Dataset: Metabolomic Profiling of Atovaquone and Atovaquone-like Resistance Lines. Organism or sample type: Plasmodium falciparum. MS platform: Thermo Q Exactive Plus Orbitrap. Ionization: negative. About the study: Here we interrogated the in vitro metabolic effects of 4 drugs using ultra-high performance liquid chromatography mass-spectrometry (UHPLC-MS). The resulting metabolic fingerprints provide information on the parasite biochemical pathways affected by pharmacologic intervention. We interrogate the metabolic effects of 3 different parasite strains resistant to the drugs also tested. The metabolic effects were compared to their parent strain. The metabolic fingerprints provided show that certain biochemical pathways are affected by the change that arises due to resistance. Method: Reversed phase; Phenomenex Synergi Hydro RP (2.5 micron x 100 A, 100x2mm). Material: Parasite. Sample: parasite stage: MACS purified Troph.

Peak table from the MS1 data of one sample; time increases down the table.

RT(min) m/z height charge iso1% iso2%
14.66 188.101 9.8e4 - - -
14.67 374.255 5.6e5 1 21 -
14.67 341.079 2.6e5 - - -
14.67 683.166 2.2e5 1 26 -
14.67 303.076 1.1e5 - - -
14.68 226.070 2.1e5 - - -
14.68 143.108 3.8e5 - - -
14.68 389.266 1.3e5 1 19 -
14.69 143.071 3.6e5 - - -
14.69 198.114 3.3e5 1 11 -
14.69 403.281 1.8e5 1 23 -
14.69 333.192 1.5e5 - - -
14.69 285.255 1.3e5 - - -
14.70 258.098 3.3e5 1 16 17
14.70 243.171 1.9e5 - - -
14.70 250.115 1.4e5 - - -
14.71 274.166 4.9e5 - - -
14.71 230.140 2.1e5 - - -
14.71 279.148 1.2e5 - - -
14.71 287.125 1.1e5 - - -
14.71 145.070 1.1e5 - - -
14.72 264.137 4.1e5 - - -
14.72 224.129 2.7e5 1 14 -
14.72 316.213 1.8e5 1 21 -
14.72 402.250 1.7e5 1 18 -
14.72 344.183 1.6e5 - - -
14.72 184.098 1.5e5 - - -
14.72 196.134 1.2e5 - - -
14.72 253.145 9.6e4 - - -
14.72 159.117 9.6e4 - - -
14.73 238.072 2.3e5 - - -
14.73 266.134 1.3e5 - - -
14.73 493.095 1.1e5 2 43 -
14.74 186.113 4.9e5 1 9 -
14.74 632.095 3.6e5 1 25 -
14.74 294.170 1.4e5 - - -
14.74 259.166 1.3e5 - - -
14.75 188.093 1.6e5 - - -
14.75 529.125 1.0e5 - - -
14.76 225.113 5.0e5 1 12 -
14.76 242.213 2.4e5 - - -
14.76 254.067 1.1e5 - - -
14.76 204.124 9.5e4 - - -
14.77 495.223 1.8e5 - - -
14.79 442.208 5.9e5 1 26 -
14.79 305.551 2.2e5 - - -
14.79 315.544 1.2e5 - - -
14.80 605.268 1.4e5 - - -
14.80 357.276 1.2e5 - - -
14.80 421.162 1.2e5 - - -
14.81 359.125 4.7e5 - - -
14.81 536.236 1.8e5 - - -
14.81 379.137 1.3e5 - - -
14.81 233.103 1.2e5 - - -
14.81 470.239 1.0e5 - - -
14.82 455.229 4.0e5 1 28 -
14.82 369.189 3.7e5 1 13 -
14.82 171.103 1.9e5 - - -
14.82 429.086 1.7e5 - - -
14.82 399.166 1.6e5 - - -
14.82 615.283 1.5e5 1 38 -
14.82 515.144 1.1e5 - - -
14.82 484.255 9.9e4 - - -
14.83 602.265 5.0e5 - - -
14.83 163.061 4.5e5 - - -
14.83 584.381 3.6e5 1 33 -
14.83 179.471 3.3e5 - - -
14.83 123.009 3.3e5 - - -
14.83 170.082 3.2e5 - - -
14.83 387.166 2.9e5 - - -
14.83 217.072 2.7e5 - - -
14.83 427.197 2.0e5 1 21 -
14.83 328.250 1.9e5 - - -
14.83 464.615 1.8e5 2 43 -
14.83 621.272 1.7e5 - - -
14.83 901.405 1.4e5 1 50 -
14.83 371.171 1.3e5 - - -
14.83 306.077 1.2e5 - - -
14.83 540.354 1.1e5 - - -
14.83 140.676 1.0e5 - - -
14.83 197.082 1.0e5 - - -
14.84 453.213 6.5e5 1 27 -
14.84 512.323 5.9e5 1 34 -
14.84 538.266 2.0e5 1 19 -
14.84 469.208 1.9e5 1 30 -
14.84 356.197 9.7e4 - - -
14.85 487.218 2.3e5 1 32 -
14.86 457.208 5.0e5 1 27 -
14.86 225.113 1.9e5 - - -
14.86 169.051 1.4e5 - - -
14.86 687.698 1.2e5 2 72 -
14.86 229.108 9.9e4 - - -
14.87 538.627 7.0e5 2 49 -
14.87 381.558 2.0e5 2 29 -
14.87 180.034 1.9e5 - - -
14.87 698.689 1.6e5 2 59 -
14.87 530.629 1.4e5 2 72 -
14.87 485.239 1.3e5 - - -
14.87 125.061 1.3e5 - - -
14.87 357.239 1.2e5 - - -
